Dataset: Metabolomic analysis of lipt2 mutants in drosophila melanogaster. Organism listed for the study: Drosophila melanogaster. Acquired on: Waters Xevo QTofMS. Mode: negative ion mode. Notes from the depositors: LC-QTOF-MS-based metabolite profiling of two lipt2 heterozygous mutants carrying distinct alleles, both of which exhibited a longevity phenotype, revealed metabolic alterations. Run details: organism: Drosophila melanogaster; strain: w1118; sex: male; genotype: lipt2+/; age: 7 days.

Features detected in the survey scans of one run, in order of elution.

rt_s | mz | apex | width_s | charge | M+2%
5 | 119.035 | 1.6e1 | 9 | - | -
7 | 202.987 | 3.1e1 | 5 | - | -
12 | 112.987 | 1.9e1 | 7 | - | -
13 | 118.919 | 2.0e1 | 11 | - | -
14 | 202.989 | 2.3e1 | 6 | - | -
19 | 187.010 | 1.4e2 | 4 | 1 | -
20 | 201.025 | 6.3e2 | 6 | 1 | 17
20 | 284.029 | 1.8e1 | 4 | - | -
21 | 141.016 | 1.1e3 | 5 | - | -
21 | 299.004 | 1.5e2 | 4 | - | -
21 | 142.975 | 1.3e2 | 5 | - | -
21 | 127.000 | 1.1e2 | 6 | - | -
21 | 238.994 | 9.1e1 | 4 | - | -
21 | 158.990 | 8.5e1 | 4 | - | -
21 | 142.022 | 6.0e1 | 5 | - | -
21 | 156.990 | 9.8e2 | 5 | - | -
21 | 336.971 | 9.7e1 | 4 | - | -
21 | 173.102 | 6.2e1 | 5 | - | -
21 | 223.018 | 6.1e1 | 6 | - | -
21 | 254.969 | 5.6e1 | 3 | - | -
21 | 516.958 | 5.4e1 | 3 | - | -
21 | 418.974 | 5.4e1 | 4 | - | -
21 | 500.986 | 1.8e1 | 4 | - | -
22 | 614.943 | 2.2e1 | 4 | - | -
23 | 236.064 | 1.4e2 | 3 | - | -
23 | 347.088 | 5.7e1 | 3 | - | -
24 | 154.061 | 7.7e2 | 4 | 1 | -
24 | 152.082 | 5.6e2 | 3 | 1 | -
24 | 110.071 | 4.8e1 | 3 | - | -
25 | 88.040 | 1.9e2 | 5 | - | -
26 | 124.006 | 1.3e3 | 4 | 1 | 6
26 | 145.061 | 5.0e2 | 4 | - | -
26 | 104.034 | 1.3e2 | 4 | - | -
26 | 325.127 | 1.1e2 | 3 | - | -
26 | 284.099 | 6.8e1 | 4 | - | -
26 | 239.077 | 6.7e1 | 6 | - | -
26 | 214.049 | 6.4e1 | 4 | - | -
26 | 268.104 | 6.0e1 | 4 | - | -
26 | 127.050 | 4.2e1 | 4 | - | -
26 | 74.025 | 1.9e1 | 4 | - | -
26 | 179.055 | 5.5e2 | 6 | 1 | -
26 | 101.024 | 1.2e2 | 6 | - | -
26 | 89.024 | 1.1e2 | 4 | - | -
26 | 71.013 | 9.9e1 | 6 | - | -
26 | 161.045 | 7.9e1 | 7 | - | -
26 | 118.050 | 7.2e1 | 4 | - | -
26 | 151.059 | 7.0e1 | 5 | - | -
26 | 113.025 | 7.0e1 | 6 | - | -
26 | 143.035 | 5.3e1 | 5 | - | -
26 | 344.107 | 5.0e1 | 4 | - | -
26 | 556.162 | 4.7e1 | 4 | - | -
26 | 626.139 | 2.0e1 | 3 | - | -
27 | 376.103 | 1.0e3 | 7 | 1 | -
27 | 466.126 | 5.6e2 | 4 | 1 | 9
27 | 487.179 | 1.3e2 | 4 | 1 | 5
27 | 501.118 | 9.4e1 | 5 | - | -
27 | 430.157 | 8.7e1 | 4 | - | -
27 | 164.037 | 8.7e1 | 6 | - | -
27 | 387.118 | 7.6e1 | 8 | - | -
27 | 131.041 | 6.8e1 | 4 | - | -
27 | 181.071 | 4.7e1 | 5 | - | -
27 | 446.154 | 3.4e1 | 4 | - | -
27 | 149.048 | 2.0e1 | 6 | - | -
28 | 401.132 | 4.1e2 | 6 | 1 | -
28 | 718.222 | 3.6e2 | 4 | - | -
28 | 456.177 | 9.1e1 | 6 | - | -
28 | 151.062 | 6.5e1 | 5 | - | -
28 | 753.219 | 5.4e1 | 3 | - | -
28 | 114.055 | 4.9e2 | 6 | - | -
28 | 341.106 | 7.5e1 | 7 | - | -
28 | 215.033 | 2.8e1 | 6 | - | -
28 | 271.104 | 1.6e1 | 6 | - | -
29 | 665.212 | 4.1e1 | 5 | - | -
29 | 297.127 | 3.5e1 | 7 | - | -
30 | 320.077 | 4.1e1 | 4 | - | -
30 | 99.009 | 3.1e1 | 5 | - | -
30 | 129.021 | 1.9e1 | 5 | - | -
31 | 482.132 | 7.9e1 | 6 | - | -
31 | 584.204 | 2.8e1 | 6 | - | -
31 | 112.987 | 2.5e1 | 16 | - | -
31 | 140.011 | 3.4e2 | 8 | - | -
31 | 242.080 | 1.9e2 | 7 | - | -
31 | 168.043 | 1.8e2 | 8 | - | -
31 | 78.958 | 6.6e1 | 8 | - | -
31 | 116.071 | 5.9e1 | 3 | - | -
31 | 323.079 | 4.4e1 | 6 | - | -
31 | 281.033 | 2.4e1 | 5 | - | -
33 | 226.997 | 2.2e1 | 6 | - | -
35 | 156.988 | 4.5e1 | 8 | - | -
36 | 148.043 | 7.2e1 | 5 | - | -
40 | 142.975 | 1.6e1 | 14 | - | -
40 | 118.918 | 1.6e1 | 3 | - | -
42 | 146.081 | 2.2e1 | 5 | - | -
42 | 162.042 | 3.9e1 | 6 | - | -
43 | 180.065 | 1.7e2 | 5 | 1 | -
44 | 217.004 | 7.6e1 | 17 | - | -
44 | 202.988 | 2.3e1 | 15 | - | -
45 | 141.016 | 1.1e2 | 21 | - | -
47 | 275.052 | 3.9e1 | 5 | - | -
47 | 529.128 | 2.2e1 | 4 | - | -
48 | 253.071 | 7.8e2 | 5 | - | -
48 | 507.151 | 2.2e2 | 4 | 1 | -
49 | 78.958 | 4.5e1 | 5 | - | -
49 | 761.233 | 3.0e1 | 4 | - | -
49 | 545.110 | 2.2e1 | 4 | - | -
49 | 254.070 | 5.8e1 | 6 | - | -
49 | 96.971 | 2.4e1 | 6 | - | -
49 | 255.077 | 1.7e1 | 7 | - | -
52 | 315.080 | 4.9e1 | 4 | - | -
52 | 146.044 | 1.8e3 | 5 | 1 | -
52 | 128.034 | 2.1e2 | 6 | 1 | -
52 | 146.261 | 5.2e1 | 4 | - | -
52 | 118.916 | 2.3e1 | 6 | - | -
53 | 102.054 | 7.4e1 | 6 | - | -
54 | 132.029 | 8.0e2 | 5 | 1 | -
54 | 88.039 | 5.3e1 | 5 | - | -
54 | 115.002 | 3.7e1 | 4 | - | -
54 | 236.078 | 2.5e1 | 6 | - | -
55 | 333.059 | 4.6e1 | 4 | - | -
59 | 156.991 | 3.4e1 | 8 | - | -
59 | 127.001 | 2.4e1 | 6 | - | -
61 | 165.042 | 3.1e1 | 6 | - | -
62 | 195.049 | 5.1e3 | 7 | - | -
62 | 195.296 | 5.8e2 | 3 | - | -
62 | 391.111 | 3.9e2 | 5 | - | -
62 | 293.028 | 2.8e2 | 3 | 1 | -
62 | 197.055 | 1.3e2 | 6 | - | -
62 | 129.018 | 1.1e2 | 13 | - | -
62 | 292.927 | 7.5e1 | 3 | - | -
62 | 193.034 | 3.5e1 | 9 | - | -
63 | 96.968 | 9.0e2 | 6 | - | -
63 | 176.936 | 1.6e2 | 4 | - | -
63 | 78.958 | 1.1e2 | 4 | - | -
63 | 178.971 | 1.9e1 | 8 | - | -
64 | 183.015 | 2.7e2 | 4 | - | -
64 | 132.946 | 9.5e1 | 8 | - | -
64 | 134.942 | 4.3e1 | 6 | - | -
64 | 265.000 | 3.8e1 | 3 | - | -
64 | 135.026 | 2.4e1 | 6 | - | -
64 | 140.009 | 1.8e1 | 5 | - | -
65 | 167.020 | 2.2e2 | 3 | - | -
65 | 70.944 | 5.8e1 | 6 | - | -
65 | 200.096 | 2.6e1 | 11 | - | -
65 | 177.041 | 2.2e1 | 4 | - | -
66 | 72.943 | 5.0e1 | 10 | - | -
70 | 259.021 | 2.3e2 | 11 | - | -
70 | 356.995 | 2.9e1 | 6 | - | -
70 | 387.076 | 2.3e1 | 4 | - | -
70 | 127.003 | 1.7e1 | 4 | - | -
70 | 112.986 | 4.7e1 | 7 | - | -
71 | 226.994 | 6.0e2 | 7 | - | -
71 | 99.008 | 1.0e2 | 7 | 1 | -
71 | 191.017 | 8.4e1 | 7 | - | -
71 | 175.022 | 5.7e1 | 6 | - | -
71 | 142.994 | 2.7e1 | 4 | - | -
72 | 228.992 | 2.1e2 | 7 | - | -
72 | 111.009 | 3.2e1 | 7 | - | -
73 | 173.008 | 1.5e2 | 6 | 1 | -
75 | 267.071 | 8.2e1 | 4 | - | -
75 | 445.053 | 5.6e1 | 6 | - | -
77 | 80.917 | 5.3e1 | 4 | - | -
77 | 78.920 | 4.6e1 | 3 | - | -
77 | 160.845 | 4.1e1 | 3 | - | -
77 | 156.989 | 3.1e1 | 9 | - | -
77 | 291.993 | 2.6e1 | 4 | - | -
77 | 119.033 | 2.1e1 | 10 | - | -
78 | 171.005 | 5.1e2 | 5 | - | -
78 | 193.033 | 8.8e1 | 4 | - | -
78 | 236.079 | 4.7e1 | 6 | 1 | -
78 | 343.023 | 3.4e1 | 4 | - | -
78 | 172.004 | 1.9e1 | 6 | - | -
79 | 193.036 | 8.4e1 | 6 | - | -
79 | 78.959 | 3.7e1 | 6 | - | -
80 | 152.997 | 2.1e1 | 6 | - | -
81 | 202.988 | 2.2e1 | 8 | - | -
85 | 89.023 | 2.4e2 | 5 | 1 | -
89 | 118.920 | 2.3e1 | 6 | - | -
92 | 156.989 | 4.3e1 | 29 | - | -
92 | 202.984 | 2.4e1 | 8 | - | -
95 | 174.097 | 5.7e2 | 5 | - | -
95 | 164.070 | 6.2e1 | 5 | - | -
95 | 242.080 | 1.6e1 | 5 | - | -
96 | 173.096 | 4.3e1 | 4 | - | -
96 | 156.072 | 1.6e1 | 4 | - | -
96 | 118.917 | 5.2e1 | 9 | - | -
100 | 119.033 | 1.9e1 | 35 | - | -
106 | 202.984 | 2.3e1 | 4 | - | -
108 | 128.033 | 4.7e1 | 6 | - | -
112 | 217.004 | 7.1e1 | 7 | - | -
113 | 156.990 | 4.2e1 | 15 | - | -
114 | 127.000 | 4.7e1 | 41 | - | -
122 | 202.988 | 2.7e1 | 31 | - | -
126 | 126.999 | 5.0e1 | 61 | - | -
127 | 142.976 | 2.0e1 | 9 | - | -
129 | 217.003 | 8.8e1 | 94 | - | -
129 | 202.990 | 2.9e1 | 5 | - | -
133 | 202.985 | 3.2e1 | 10 | - | -
135 | 127.001 | 4.0e1 | 18 | - | -
138 | 119.032 | 1.9e1 | 9 | - | -
141 | 202.986 | 2.8e1 | 18 | - | -
